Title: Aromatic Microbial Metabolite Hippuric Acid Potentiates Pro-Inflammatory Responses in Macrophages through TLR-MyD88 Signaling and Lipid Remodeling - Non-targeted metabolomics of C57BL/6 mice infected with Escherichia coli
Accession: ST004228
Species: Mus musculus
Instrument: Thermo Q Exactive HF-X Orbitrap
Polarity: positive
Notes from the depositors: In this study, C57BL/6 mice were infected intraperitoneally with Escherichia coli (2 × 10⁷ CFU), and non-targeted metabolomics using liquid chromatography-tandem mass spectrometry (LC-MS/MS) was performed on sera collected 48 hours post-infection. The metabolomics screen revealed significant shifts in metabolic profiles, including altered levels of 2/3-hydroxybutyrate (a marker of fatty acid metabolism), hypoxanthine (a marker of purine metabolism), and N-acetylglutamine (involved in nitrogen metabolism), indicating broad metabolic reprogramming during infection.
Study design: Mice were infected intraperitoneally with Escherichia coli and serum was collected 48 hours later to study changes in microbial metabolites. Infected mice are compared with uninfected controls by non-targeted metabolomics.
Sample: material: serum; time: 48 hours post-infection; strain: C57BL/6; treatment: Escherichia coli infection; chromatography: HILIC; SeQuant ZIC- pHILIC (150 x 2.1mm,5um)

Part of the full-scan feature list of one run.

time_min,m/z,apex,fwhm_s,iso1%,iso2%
6.95,261.1451,6.1e6,8,11,-
6.95,104.0734,1.9e6,4,-,-
6.95,175.0718,1.8e6,11,-,-
6.95,155.0108,1.8e6,20,-,-
6.95,212.1016,1.7e6,75,-,-
6.95,204.1348,1.5e6,15,-,-
6.95,267.0594,8.5e5,13,-,-
6.95,338.3423,6.2e5,36,-,-
6.95,232.1185,5.6e5,8,-,-
6.95,104.0785,5.0e5,16,-,-
6.95,448.1834,4.9e5,10,-,-
6.95,205.0908,4.0e5,10,-,-
6.95,212.0705,3.8e5,10,-,-
6.95,95.0607,3.8e5,41,-,-
6.95,310.1546,2.9e5,14,-,-
6.95,212.0824,2.8e5,37,-,-
6.97,496.3408,4.5e6,4,28,-
6.97,520.3409,3.0e6,4,24,-
6.97,524.3721,2.6e6,4,27,-
6.97,205.1023,1.3e6,11,-,-
6.97,205.0918,1.2e6,8,-,-
6.97,522.3564,1.1e6,9,-,-
6.97,188.0755,9.6e5,8,-,-
6.97,276.1964,9.0e5,68,-,-
6.97,314.1604,3.8e5,17,-,-
6.97,198.1130,3.0e5,15,-,-
6.99,714.4706,6.8e5,8,-,-
6.99,158.0453,4.9e5,12,-,-
6.99,431.1698,4.6e5,13,-,-
6.99,216.1236,3.5e5,10,-,-
6.99,104.0740,3.4e5,13,-,-
6.99,205.1083,2.7e5,10,-,-
7.01,245.0774,2.3e6,12,12,-
7.01,416.1857,1.6e6,15,30,-
7.01,206.0952,1.2e6,15,-,-
7.01,308.1611,6.7e5,19,-,-
7.01,181.0864,6.2e5,10,-,-
7.01,143.0733,5.7e5,9,-,-
7.01,172.0374,5.6e5,20,-,-
7.03,409.1878,6.8e6,12,21,4
7.03,132.0812,3.6e6,15,10,-
7.03,91.0545,2.1e6,95,-,-
7.03,51.2737,1.7e6,15,-,-
7.03,332.1709,1.2e6,8,-,-
7.03,51.2741,1.2e6,17,-,-
7.03,304.1759,9.3e5,8,-,-
7.03,109.1016,9.0e5,72,-,-
7.03,209.0562,7.3e5,11,-,-
7.03,189.0682,4.4e5,13,-,-
7.03,174.1606,4.2e5,15,-,-
7.03,251.0473,3.9e5,18,-,-
7.03,115.0546,3.2e5,11,-,-
7.04,227.0796,6.7e6,17,13,-
7.04,133.0611,6.0e6,7,-,-
7.04,159.0921,5.6e6,13,8,-
7.04,144.0812,5.5e6,15,11,-
7.04,170.0605,2.4e6,13,12,-
7.04,212.0901,2.0e6,22,-,-
7.04,249.0616,1.1e6,16,-,-
7.04,243.0536,9.3e5,19,-,-
7.04,142.0655,5.8e5,15,-,-
7.04,160.0762,5.5e5,12,-,-
7.04,188.0917,4.4e5,7,-,-
7.04,266.1029,4.3e5,9,-,-
7.04,155.0456,3.2e5,13,-,-
7.06,72.0810,3.2e6,4,-,-
7.06,212.1212,5.0e5,10,-,-
7.06,317.1114,2.9e5,6,-,-
7.06,283.0751,2.8e5,10,-,-
7.08,130.0867,4.9e6,4,-,-
7.08,59.0607,3.2e6,29,-,-
7.08,85.1325,2.2e6,4,-,-
7.08,120.0812,8.5e5,16,-,-
7.08,58.0655,5.6e5,6,-,-
7.08,188.0642,4.0e5,13,-,-
7.08,220.1184,3.9e5,17,-,-
7.08,75.0556,3.8e5,11,-,-
7.08,252.1197,3.0e5,9,-,-
7.08,173.1371,2.9e5,28,-,-
7.10,88.0760,3.7e6,16,-,-
7.10,152.0571,3.4e6,10,5,-
7.10,148.0972,2.9e6,18,6,-
7.10,214.0997,1.6e6,153,-,-
7.10,130.0655,8.6e5,17,-,-
7.10,235.0930,7.2e5,11,-,-
7.10,103.0506,5.5e5,9,-,-
7.10,126.0551,4.4e5,4,-,-
7.10,218.1757,4.2e5,11,-,-
7.10,322.1768,3.2e5,10,-,-
7.12,115.0506,4.7e6,7,-,-
7.12,212.1032,1.0e6,20,-,-
7.12,212.1044,7.5e5,8,-,-
7.12,205.1048,6.8e5,15,-,-
7.12,205.1063,4.5e5,11,-,-
7.12,188.0777,3.7e5,12,-,-
7.12,100.0396,3.1e5,16,-,-
7.12,111.0555,3.1e5,6,-,-
7.14,141.1139,4.5e6,10,-,-
7.14,132.1023,3.7e6,9,-,-
7.14,127.0506,2.3e6,9,-,-
